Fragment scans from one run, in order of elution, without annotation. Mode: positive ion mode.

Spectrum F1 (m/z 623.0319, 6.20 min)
623.0319 [100.0]
540.0034 [94.1]
477.9853 [35.3]
558.0151 [28.4]
393.9629 [21.0]
475.9886 [18.1]
455.9828 [16.6]
415.9666 [13.3]
413.9688 [12.0]
331.9433 [11.6]
541.0073 [10.5]
351.9512 [8.9]
457.9770 [5.5]
289.9296 [5.0]

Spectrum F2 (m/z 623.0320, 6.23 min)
623.0324 [100.0]
540.0040 [86.2]
477.9857 [35.2]
558.0154 [27.0]
393.9636 [20.7]
455.9832 [17.3]
475.9890 [15.3]
415.9652 [13.4]
413.9720 [11.1]
331.9433 [11.0]
541.0053 [8.3]
351.9499 [7.1]
289.9297 [5.2]
287.9349 [5.0]

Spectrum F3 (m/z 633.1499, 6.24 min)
633.1493 [100.0]
567.2701 [7.1]
372.8872 [5.1]

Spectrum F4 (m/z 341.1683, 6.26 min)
341.1678 [100.0]
110.9455 [4.6]
202.0314 [4.5]
184.0172 [4.0]
241.0597 [3.5]
223.0463 [3.5]
211.0434 [3.4]
205.0348 [3.2]
189.0246 [2.9]
152.9969 [2.8]
251.0812 [2.8]
269.0919 [2.7]
263.0797 [2.7]
128.9571 [2.4]

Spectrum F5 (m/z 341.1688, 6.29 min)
341.1685 [100.0]
241.0601 [6.4]
104.9693 [5.5]
229.0571 [4.9]
183.0133 [4.3]
211.0463 [3.9]
184.0210 [3.7]
110.9445 [3.2]
152.9999 [3.0]
202.0299 [2.9]
193.0311 [2.9]
167.0134 [2.8]
118.9875 [2.6]
185.0232 [2.6]

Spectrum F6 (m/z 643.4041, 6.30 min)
341.1693 [100.0]
643.4116 [50.7]
359.1821 [19.1]
342.1727 [18.0]
343.1704 [8.4]
128.9273 [7.7]
345.1662 [7.6]
640.1497 [6.0]
507.2751 [5.3]
236.9089 [5.1]

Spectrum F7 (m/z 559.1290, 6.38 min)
559.1276 [100.0]
555.8618 [60.4]
556.3625 [25.3]
556.8583 [15.2]
343.1844 [7.3]
365.0123 [6.3]
470.8289 [5.7]
220.9157 [5.6]
555.3702 [5.5]
352.8689 [5.4]
158.9373 [5.1]

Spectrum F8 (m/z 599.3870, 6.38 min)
599.3872 [100.0]
262.9124 [2.7]
597.3881 [2.7]
124.0542 [2.6]
456.8615 [1.9]

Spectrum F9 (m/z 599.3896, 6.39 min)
599.3859 [100.0]
531.2717 [4.0]
596.3770 [2.8]
85.0669 [2.5]
194.9193 [2.4]
596.8734 [2.3]
553.2797 [2.1]
426.9865 [1.9]
262.9063 [1.8]

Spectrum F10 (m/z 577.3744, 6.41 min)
577.3735 [100.0]
575.4062 [3.6]
574.8705 [3.4]
304.8964 [2.9]
575.3658 [2.6]
133.0578 [2.2]
494.9105 [1.9]
284.8465 [1.8]
507.2803 [1.6]

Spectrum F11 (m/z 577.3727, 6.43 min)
577.3741 [100.0]
575.4131 [4.9]
140.0396 [3.0]
409.0972 [2.5]
575.3648 [2.1]
217.1182 [2.1]
304.8960 [1.9]

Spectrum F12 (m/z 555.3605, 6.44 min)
555.3578 [100.0]
486.1129 [3.8]
485.1172 [3.1]
335.1736 [2.4]
299.0197 [2.3]
226.9350 [2.2]
231.0874 [2.2]
294.8694 [2.2]
200.9321 [2.2]

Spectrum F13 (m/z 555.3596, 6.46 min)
555.3611 [100.0]
553.2751 [3.0]

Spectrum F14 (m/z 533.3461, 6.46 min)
533.3443 [100.0]
355.0620 [5.9]
262.9052 [5.6]
531.2662 [2.6]
223.0484 [2.6]
531.3385 [2.6]
184.0535 [2.4]
531.3808 [2.3]

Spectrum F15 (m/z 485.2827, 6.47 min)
485.2839 [100.0]
483.2593 [3.8]
483.2252 [3.3]
109.0729 [3.3]
381.2070 [2.6]
211.0769 [2.4]
166.9181 [2.2]

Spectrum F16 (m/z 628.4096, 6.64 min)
625.2647 [100.0]
628.4092 [94.0]
626.2679 [90.3]
538.2551 [41.9]
565.2433 [27.7]
566.2458 [24.0]
539.2641 [18.3]
625.0351 [12.1]
521.2515 [9.8]
581.2618 [9.2]
582.2778 [7.9]
607.2642 [7.9]
451.2102 [6.3]
567.2487 [6.0]

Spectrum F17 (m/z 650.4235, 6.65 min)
650.4218 [100.0]
647.4670 [18.9]
648.4755 [9.9]
521.2520 [5.4]
134.9766 [3.4]
647.1801 [3.2]
522.2474 [2.4]
469.8453 [2.3]
648.2501 [2.3]

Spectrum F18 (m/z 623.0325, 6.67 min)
623.0323 [100.0]
540.0037 [86.5]
477.9848 [31.0]
558.0151 [28.0]
393.9632 [18.2]
475.9890 [17.9]
455.9814 [17.5]
415.9655 [11.9]
538.2558 [11.3]
541.0049 [10.8]
413.9703 [10.6]
331.9434 [9.7]
565.2442 [7.8]
351.9535 [6.8]

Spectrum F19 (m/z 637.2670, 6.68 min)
635.2507 [100.0]
637.2648 [58.8]
634.4568 [41.3]
544.2086 [37.5]
634.1513 [22.2]
635.1479 [20.2]
546.2246 [19.7]
545.2061 [12.8]
547.2218 [12.0]
548.2026 [10.9]
516.2104 [9.6]
635.4581 [9.2]
633.4594 [7.8]
517.2252 [5.9]

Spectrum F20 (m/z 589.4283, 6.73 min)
589.4288 [100.0]
80.9134 [3.0]
278.8849 [2.5]

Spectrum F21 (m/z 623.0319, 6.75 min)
623.0315 [100.0]
540.0037 [81.5]
477.9852 [32.5]
558.0160 [28.4]
393.9633 [16.7]
475.9888 [15.9]
455.9835 [15.6]
413.9703 [13.3]
415.9663 [11.2]
331.9423 [10.5]
541.0072 [10.2]
351.9494 [6.7]
353.9449 [5.1]
289.9285 [4.9]

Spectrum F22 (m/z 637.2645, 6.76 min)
637.2634 [100.0]
635.2482 [96.1]
109.0711 [44.0]
544.2064 [29.4]
546.2266 [25.6]
635.1563 [25.2]
550.2178 [22.4]
548.2010 [20.9]
147.0536 [19.0]
135.0527 [18.7]
634.1477 [17.2]
545.2128 [16.7]
197.1118 [16.3]
547.2318 [15.4]

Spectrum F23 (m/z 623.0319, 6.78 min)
623.0309 [100.0]
540.0032 [76.1]
477.9844 [28.6]
558.0156 [25.5]
393.9620 [18.2]
455.9834 [16.3]
475.9885 [15.9]
413.9714 [11.5]
415.9651 [10.6]
331.9426 [10.3]
541.0060 [10.3]
351.9518 [5.6]
457.9781 [4.8]
289.9306 [4.3]

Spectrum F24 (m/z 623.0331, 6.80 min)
623.0327 [100.0]
540.0035 [79.8]
477.9857 [31.7]
558.0151 [30.6]
475.9893 [20.3]
393.9637 [19.0]
455.9829 [16.8]
415.9655 [14.2]
413.9722 [11.1]
331.9442 [9.9]
541.0075 [8.2]
351.9511 [8.1]
289.9294 [6.7]
457.9784 [5.1]

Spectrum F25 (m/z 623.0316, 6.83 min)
623.0316 [100.0]
540.0038 [89.6]
477.9854 [32.8]
558.0147 [26.9]
393.9639 [20.5]
475.9897 [19.5]
455.9824 [17.5]
413.9697 [12.9]
415.9651 [12.2]
331.9443 [10.4]
541.0064 [8.3]
351.9503 [8.2]
289.9305 [7.3]
457.9782 [5.6]

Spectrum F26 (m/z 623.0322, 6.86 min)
623.0313 [100.0]
540.0035 [84.2]
477.9846 [33.7]
558.0153 [25.5]
393.9635 [20.6]
455.9825 [19.1]
475.9897 [18.6]
415.9655 [13.3]
413.9697 [10.6]
331.9434 [9.6]
541.0071 [9.3]
351.9512 [7.5]
289.9317 [5.8]
457.9796 [5.2]

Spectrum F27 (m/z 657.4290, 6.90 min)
657.4310 [100.0]
226.9337 [5.8]
654.4250 [3.4]
263.1621 [3.2]
149.0805 [3.1]
159.0899 [3.1]
187.1247 [3.1]

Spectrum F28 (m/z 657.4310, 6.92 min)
657.4292 [100.0]
654.4221 [3.7]
357.2007 [3.0]
450.9730 [2.8]
464.7801 [2.7]
226.9354 [2.6]

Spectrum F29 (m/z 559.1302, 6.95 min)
559.1268 [100.0]
158.9420 [10.0]
226.9345 [6.6]
216.9031 [5.3]

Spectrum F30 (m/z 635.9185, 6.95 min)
635.9193 [100.0]
633.1503 [94.3]
634.1495 [60.0]
552.2712 [25.8]
304.8974 [8.3]
311.2810 [6.8]
548.2414 [5.8]
280.8783 [5.3]
607.2636 [5.1]
553.2706 [4.8]

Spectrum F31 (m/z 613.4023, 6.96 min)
613.4035 [100.0]
355.0610 [5.1]
223.0465 [4.1]
357.0598 [3.6]
372.0909 [3.5]
356.0577 [3.4]
284.9937 [3.1]
358.0585 [2.6]
341.0009 [2.6]
285.9908 [2.5]
225.0300 [2.5]
158.9383 [2.4]

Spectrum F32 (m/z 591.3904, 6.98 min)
591.3873 [100.0]
589.2383 [6.7]
304.8989 [2.5]
200.9300 [2.4]
589.4057 [2.3]
588.4357 [2.2]

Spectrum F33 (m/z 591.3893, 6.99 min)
591.3919 [100.0]
262.9080 [8.4]
589.2426 [4.8]
252.8608 [4.0]
442.3344 [3.5]
589.4273 [3.0]
360.8513 [2.9]

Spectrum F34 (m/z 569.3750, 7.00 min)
569.3749 [100.0]
226.9312 [4.9]
366.8723 [3.6]
530.5116 [2.9]
284.2767 [2.4]

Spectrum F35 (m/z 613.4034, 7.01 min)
613.4018 [100.0]
355.0572 [12.5]
299.0482 [10.1]
356.0578 [9.3]
371.0949 [8.3]
543.1995 [8.3]
611.3657 [7.5]
341.0125 [7.2]
372.0930 [7.1]
544.2213 [5.9]
358.0490 [5.7]
158.9445 [5.6]
610.2649 [5.6]

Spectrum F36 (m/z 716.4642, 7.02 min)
716.4624 [100.0]
304.8924 [3.7]
372.8921 [2.8]
128.9250 [2.7]
384.8426 [2.3]
667.5011 [2.3]

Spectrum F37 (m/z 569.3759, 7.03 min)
569.3744 [100.0]
226.9350 [4.4]
262.9095 [3.4]
200.9336 [3.2]

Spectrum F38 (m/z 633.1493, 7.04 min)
633.1512 [100.0]
631.4346 [24.5]
132.9583 [6.0]

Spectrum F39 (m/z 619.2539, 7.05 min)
540.0032 [100.0]
558.0143 [35.4]
477.9863 [34.8]
619.2551 [30.9]
393.9636 [21.9]
475.9892 [21.9]
455.9827 [21.2]
545.2168 [20.3]
413.9708 [11.6]
415.9638 [11.2]
331.9432 [10.3]
541.0077 [9.9]
546.2164 [8.5]
351.9503 [8.0]

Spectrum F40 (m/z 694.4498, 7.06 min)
694.4509 [100.0]
691.4984 [7.0]
166.0659 [5.6]
692.4823 [5.2]
250.1554 [3.7]
311.2792 [3.5]
362.9179 [3.4]
307.1797 [2.8]
226.9305 [2.7]
158.9417 [2.7]
375.2107 [2.6]
618.6641 [2.6]

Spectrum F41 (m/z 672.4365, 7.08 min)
672.4337 [100.0]
200.9313 [5.8]
144.0470 [3.3]
301.1992 [3.3]
402.8151 [3.1]
226.9327 [2.8]
262.9068 [2.7]
505.2855 [2.5]
330.8995 [2.4]
442.9723 [2.4]
669.4174 [2.4]

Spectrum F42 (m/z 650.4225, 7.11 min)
650.4231 [100.0]
372.2329 [8.3]
648.4590 [7.3]
331.2045 [7.0]
301.1966 [6.9]
647.4724 [5.3]
367.1904 [4.9]
647.1552 [4.5]
373.2370 [4.0]
328.1413 [3.8]
85.0668 [3.5]
226.9366 [3.5]

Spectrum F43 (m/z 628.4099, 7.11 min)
628.4080 [100.0]
625.0327 [2.5]
625.2901 [2.1]
625.8888 [1.5]
355.0569 [1.3]
391.2063 [1.3]
133.0579 [1.2]
356.0630 [1.2]
89.0285 [1.1]
372.0907 [1.1]
131.0418 [1.0]
455.3380 [0.9]

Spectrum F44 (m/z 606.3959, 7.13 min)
606.3950 [100.0]
200.9312 [2.9]
144.0503 [1.2]
177.0921 [0.9]
603.3942 [0.9]
603.4388 [0.9]
221.1209 [0.8]
232.1155 [0.8]
264.9132 [0.8]
216.9004 [0.8]
289.1491 [0.7]
336.9178 [0.7]

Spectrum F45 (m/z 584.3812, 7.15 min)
584.3808 [100.0]
558.0137 [1.2]
252.8624 [0.9]
232.1082 [0.8]
177.0862 [0.7]
223.0473 [0.7]
333.1786 [0.7]
90.9436 [0.7]
133.0598 [0.7]
183.0926 [0.6]
128.9245 [0.6]
581.4224 [0.6]
582.3865 [0.6]
235.1285 [0.6]

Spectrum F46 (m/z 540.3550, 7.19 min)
540.3533 [100.0]
200.9316 [2.0]
355.0587 [1.8]
133.0607 [1.3]
357.0605 [1.1]
299.0484 [1.1]
223.0454 [1.1]
537.2734 [0.9]
538.3547 [0.9]
356.0610 [0.8]
284.9951 [0.6]
144.0531 [0.6]
225.0412 [0.6]
177.0918 [0.6]

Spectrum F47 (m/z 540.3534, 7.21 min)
540.3532 [100.0]
200.9330 [2.6]
355.0593 [2.2]
284.9952 [1.6]
89.0263 [1.2]
223.0449 [1.0]
300.0492 [0.9]
356.0642 [0.9]
537.3495 [0.7]
225.0255 [0.7]
299.0479 [0.7]
144.0488 [0.6]
371.0903 [0.6]
177.0884 [0.6]

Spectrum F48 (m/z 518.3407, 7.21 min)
518.3400 [100.0]
133.0605 [1.2]
515.3353 [1.0]
177.0894 [0.9]
89.0249 [0.6]
515.8292 [0.6]
221.1190 [0.5]

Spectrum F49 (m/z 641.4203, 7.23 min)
311.2839 [100.0]
565.2409 [56.8]
518.4880 [50.8]
520.5070 [42.6]
502.4980 [37.2]

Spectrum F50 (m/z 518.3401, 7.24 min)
518.3397 [100.0]
177.0906 [1.1]
89.0261 [0.9]
516.3295 [0.9]
515.3380 [0.8]
144.0502 [0.8]
515.8274 [0.8]
281.0377 [0.7]
133.0582 [0.6]

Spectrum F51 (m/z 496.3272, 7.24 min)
496.3254 [100.0]
493.3153 [1.6]
158.9405 [1.0]
177.0885 [1.0]
226.9378 [0.8]
493.8174 [0.8]
89.0243 [0.7]
133.0619 [0.6]
481.2549 [0.5]

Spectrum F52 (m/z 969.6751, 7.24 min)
969.6765 [100.0]
133.0604 [1.1]
966.7180 [0.7]
200.9305 [0.7]
89.0270 [0.6]
965.6996 [0.5]

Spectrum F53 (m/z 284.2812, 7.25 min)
284.2805 [100.0]
102.0600 [12.4]
88.0408 [11.1]
100.0443 [9.9]
240.2480 [7.0]
154.1115 [4.8]
93.0355 [4.0]
142.0957 [3.5]
172.1457 [3.3]
228.2102 [3.1]

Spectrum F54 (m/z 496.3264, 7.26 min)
496.3258 [100.0]
133.0574 [2.3]
89.0279 [1.5]
177.0902 [1.4]
158.9385 [1.4]
377.2097 [1.3]
226.9358 [1.2]
166.0653 [1.0]
314.8333 [0.7]
419.2124 [0.6]
493.3295 [0.6]
493.3044 [0.5]

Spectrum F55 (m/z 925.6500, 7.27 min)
925.6480 [100.0]

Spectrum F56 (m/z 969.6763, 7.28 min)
969.6783 [100.0]
359.0142 [6.3]
226.9296 [3.8]
505.8028 [2.7]
516.8649 [2.6]

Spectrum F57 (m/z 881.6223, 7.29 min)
881.6223 [100.0]

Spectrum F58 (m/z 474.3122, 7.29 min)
474.3117 [100.0]
200.9313 [6.8]
471.3203 [3.8]
64.9392 [3.0]
471.8168 [2.2]
363.1602 [2.1]
307.0901 [2.1]
472.3049 [2.1]
425.1346 [2.0]
80.9113 [2.0]

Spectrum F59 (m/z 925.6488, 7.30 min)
925.6503 [100.0]
158.9402 [2.3]
87.0097 [1.8]
128.9284 [1.7]
381.2896 [1.5]
645.0308 [1.3]

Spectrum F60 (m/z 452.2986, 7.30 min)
452.2973 [100.0]
449.2831 [4.5]
449.7878 [4.3]
381.2859 [3.3]
413.2464 [1.9]
143.0215 [1.9]
180.8727 [1.8]

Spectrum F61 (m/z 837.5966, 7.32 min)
837.5955 [100.0]

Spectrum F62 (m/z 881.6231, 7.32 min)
881.6240 [100.0]
381.2881 [3.5]
681.4206 [3.0]
682.4167 [1.4]
133.0562 [0.8]
134.0658 [0.7]
226.9362 [0.6]
162.8837 [0.6]
365.0183 [0.6]
603.3712 [0.5]

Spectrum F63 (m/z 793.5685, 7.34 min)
793.5687 [100.0]
437.1893 [1.7]
341.2265 [0.6]

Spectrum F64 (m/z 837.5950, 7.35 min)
837.5955 [100.0]
355.0574 [1.6]
226.9363 [1.3]
783.0638 [1.1]
583.4053 [1.0]
339.1799 [0.9]

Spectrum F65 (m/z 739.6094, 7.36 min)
381.2899 [100.0]
737.4838 [31.7]
737.9888 [22.4]
382.2933 [19.3]
225.0245 [6.3]
299.0510 [4.7]
383.2926 [4.5]
341.0043 [3.3]
681.4191 [3.1]
359.0215 [3.1]
226.9299 [3.0]
737.6594 [2.6]
281.0409 [2.5]
399.8504 [2.5]

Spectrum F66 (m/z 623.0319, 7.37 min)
623.0320 [100.0]
540.0038 [86.6]
477.9848 [34.0]
558.0154 [28.0]
475.9887 [23.0]
393.9629 [18.6]
455.9829 [17.0]
413.9717 [14.3]
415.9677 [11.9]
331.9438 [10.7]
541.0057 [9.7]
289.9303 [7.8]
351.9474 [6.6]
373.9567 [5.3]

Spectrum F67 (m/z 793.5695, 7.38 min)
793.5671 [100.0]
184.0508 [3.6]
340.8369 [1.4]
767.4915 [1.4]
280.2561 [1.3]

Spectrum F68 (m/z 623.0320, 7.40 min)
623.0316 [100.0]
540.0039 [98.5]
477.9851 [36.9]
558.0151 [33.6]
393.9624 [24.6]
475.9896 [23.5]
455.9830 [18.3]
413.9702 [14.6]
415.9654 [14.0]
541.0081 [11.7]
351.9503 [10.5]
331.9418 [10.3]
289.9293 [7.4]
333.9391 [7.0]

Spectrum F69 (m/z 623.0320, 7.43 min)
623.0319 [100.0]
540.0038 [97.1]
477.9854 [34.5]
558.0144 [31.0]
393.9633 [21.5]
475.9887 [21.4]
455.9820 [20.6]
415.9659 [14.0]
413.9685 [13.7]
331.9431 [12.7]
541.0038 [10.3]
351.9511 [7.5]
289.9302 [6.6]
287.9343 [5.3]

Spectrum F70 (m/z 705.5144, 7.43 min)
705.5153 [100.0]
671.9515 [4.0]
200.9344 [3.8]
226.9377 [2.8]
564.1391 [2.5]
242.8387 [2.5]
671.4446 [2.2]

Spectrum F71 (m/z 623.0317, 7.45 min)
623.0314 [100.0]
540.0035 [82.8]
477.9844 [32.0]
558.0152 [25.2]
393.9639 [17.3]
455.9816 [17.2]
475.9892 [17.1]
413.9702 [11.0]
415.9656 [10.6]
331.9428 [10.2]
541.0082 [8.1]
457.9789 [6.5]
351.9504 [6.4]
289.9297 [6.2]

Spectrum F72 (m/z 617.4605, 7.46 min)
617.4606 [100.0]
540.0044 [32.1]
477.9853 [12.9]
558.0156 [12.5]
393.9627 [7.2]
475.9903 [6.7]
455.9855 [5.8]
413.9733 [4.3]
415.9666 [4.0]
331.9428 [3.7]
351.9509 [3.1]
457.9780 [2.3]
333.9371 [1.8]
289.9294 [1.5]

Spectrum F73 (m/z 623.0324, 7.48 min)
540.0032 [100.0]
623.0314 [97.9]
477.9848 [35.9]
558.0135 [34.7]
475.9878 [21.2]
393.9627 [20.2]
455.9832 [16.3]
413.9699 [15.7]
541.0062 [11.0]
415.9651 [10.8]
331.9424 [9.7]
351.9503 [9.5]
289.9293 [6.4]
457.9782 [5.3]

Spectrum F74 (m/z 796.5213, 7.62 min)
796.5190 [100.0]
184.0524 [10.4]
166.0664 [9.0]
200.9347 [5.4]
226.9337 [5.2]
89.0240 [3.9]
504.9781 [3.9]
346.7796 [3.7]
188.0802 [3.6]

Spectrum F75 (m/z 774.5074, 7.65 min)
774.5059 [100.0]
309.2298 [21.5]
611.4672 [6.2]
359.2513 [3.4]
285.2076 [2.7]
267.1943 [2.4]
177.0884 [2.4]
772.0349 [2.3]
772.5336 [2.3]
310.2367 [2.2]
342.7690 [2.2]
166.0654 [2.1]
135.0885 [2.1]
147.0910 [2.1]

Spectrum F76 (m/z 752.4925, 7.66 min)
752.4922 [100.0]
166.0647 [3.1]
177.0897 [2.6]
144.0519 [2.1]
523.3403 [2.1]
210.0981 [1.9]
577.5213 [1.3]
437.1934 [1.3]
750.0167 [1.2]
333.1775 [1.2]
601.4411 [1.1]

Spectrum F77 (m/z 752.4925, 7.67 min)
752.4924 [100.0]
133.0611 [3.3]
523.3405 [2.6]
166.0670 [2.4]
177.0882 [2.2]
431.1605 [1.9]
226.9319 [1.8]
284.8026 [1.8]
701.3913 [1.6]
188.0865 [1.6]
437.1879 [1.5]
232.1149 [1.5]
80.9139 [1.4]
216.9061 [1.4]

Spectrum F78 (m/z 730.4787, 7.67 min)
730.4777 [100.0]
133.0618 [1.8]
184.8685 [1.7]
242.8282 [1.7]
134.0632 [1.6]
524.3465 [1.5]
377.2007 [1.5]
727.9941 [1.2]
89.0225 [1.2]
177.0880 [1.1]
320.8471 [1.1]
642.4456 [1.1]
184.0542 [1.0]
700.4632 [1.0]

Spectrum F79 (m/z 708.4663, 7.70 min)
708.4653 [100.0]
133.0585 [3.3]
200.9312 [2.0]
166.0663 [1.5]
177.0891 [1.5]
705.5051 [1.2]
102.0345 [1.1]
705.4668 [1.1]
705.9779 [1.1]
333.1811 [1.0]
254.1222 [1.0]
90.9445 [0.9]
184.8696 [0.8]
144.0530 [0.8]

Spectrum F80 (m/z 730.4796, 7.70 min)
730.4791 [100.0]
184.0549 [5.8]
133.0592 [4.1]
144.0520 [3.2]
226.9314 [2.6]
375.1888 [2.6]
727.4542 [2.2]
140.0422 [2.0]
252.8672 [1.9]
709.2310 [1.9]
299.0527 [1.9]
392.7708 [1.9]

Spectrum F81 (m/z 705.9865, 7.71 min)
703.4932 [100.0]
133.0598 [86.8]
703.4572 [86.1]
200.9326 [43.4]
166.0676 [40.9]
177.0904 [37.7]
446.7119 [36.3]
226.9309 [32.0]
85.0685 [27.8]
652.9802 [27.1]
162.8840 [25.6]
142.9246 [23.8]
141.1378 [23.5]
302.9132 [23.5]

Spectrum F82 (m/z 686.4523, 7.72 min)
686.4521 [100.0]
133.0598 [2.1]
188.0817 [1.1]
144.0504 [1.0]
166.0699 [1.0]
221.1205 [1.0]
421.2424 [0.9]
355.0623 [0.9]
371.0903 [0.9]
359.0160 [0.9]
684.4731 [0.9]
341.0109 [0.7]
232.1086 [0.7]
360.0252 [0.7]

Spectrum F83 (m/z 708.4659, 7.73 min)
708.4662 [100.0]
184.8670 [3.4]
133.0576 [3.1]
166.0668 [3.0]
226.9341 [2.7]
188.0834 [2.5]
200.9341 [2.3]
565.2997 [1.9]
378.8076 [1.9]
523.4705 [1.9]
163.0509 [1.8]
99.0845 [1.8]
398.9062 [1.8]

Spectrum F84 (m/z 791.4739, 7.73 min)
791.4759 [100.0]
489.2394 [18.2]
543.2875 [8.8]
490.2480 [8.5]
708.4753 [3.6]
184.0491 [2.9]
305.1989 [2.6]

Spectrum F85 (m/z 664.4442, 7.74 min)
664.4384 [100.0]
622.0300 [3.0]
133.0558 [1.5]
289.1499 [1.3]
188.0814 [1.3]
177.0909 [1.1]
523.3418 [1.0]
89.0277 [0.9]
662.4536 [0.9]
85.0672 [0.8]
623.0361 [0.8]
226.9367 [0.8]
320.8505 [0.8]
158.9432 [0.8]

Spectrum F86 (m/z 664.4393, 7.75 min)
664.4381 [100.0]
622.0272 [2.2]
184.8681 [1.1]
446.7101 [0.9]
359.0227 [0.9]
377.2021 [0.8]
133.0555 [0.8]
166.0654 [0.7]
242.8327 [0.7]
177.0876 [0.7]
311.2874 [0.6]
89.0237 [0.6]
210.0978 [0.5]
188.0800 [0.5]

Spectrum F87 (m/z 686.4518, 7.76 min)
686.4490 [100.0]
355.0588 [4.7]
284.7945 [3.4]
359.0233 [2.5]
589.5482 [2.5]
466.7125 [2.4]
431.0776 [2.3]
284.9997 [2.2]
341.0241 [2.2]
504.6669 [2.1]
280.8877 [2.1]
394.8743 [2.1]
400.7361 [2.0]
324.7986 [1.9]

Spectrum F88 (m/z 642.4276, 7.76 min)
642.4243 [100.0]
89.0255 [2.1]
133.0578 [2.1]
177.0911 [1.6]
166.0677 [1.1]
184.8683 [0.9]
502.5034 [0.8]
520.5015 [0.8]
185.8655 [0.7]
446.7107 [0.7]
262.2341 [0.7]
518.4910 [0.6]
639.3871 [0.6]

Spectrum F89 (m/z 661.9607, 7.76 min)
133.0610 [100.0]
622.0249 [54.4]
284.8001 [49.2]
658.3773 [32.0]
320.8540 [31.3]
210.0950 [30.4]
469.3386 [30.4]
341.3246 [28.7]
144.0526 [28.4]
329.2247 [27.1]
523.3339 [26.1]
188.0804 [24.4]
232.1117 [23.8]
333.1708 [23.4]

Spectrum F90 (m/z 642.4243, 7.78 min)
642.4249 [100.0]
184.8666 [1.1]
144.0512 [0.9]
133.0575 [0.8]
89.0268 [0.8]
377.2149 [0.7]
523.3438 [0.6]
333.1747 [0.5]
177.0888 [0.5]
85.0668 [0.5]

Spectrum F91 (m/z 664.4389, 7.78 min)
664.4373 [100.0]
622.0300 [24.2]
359.0175 [9.1]
177.0918 [5.6]
661.5130 [3.6]
225.0242 [3.2]
341.0030 [3.1]
133.0593 [3.1]
523.3749 [2.7]

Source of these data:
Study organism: Rivulariaceae
Acquired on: maXis
This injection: method: C18 reversed phase LC-MS/MS, maXis Q-TOF, ESI
Study: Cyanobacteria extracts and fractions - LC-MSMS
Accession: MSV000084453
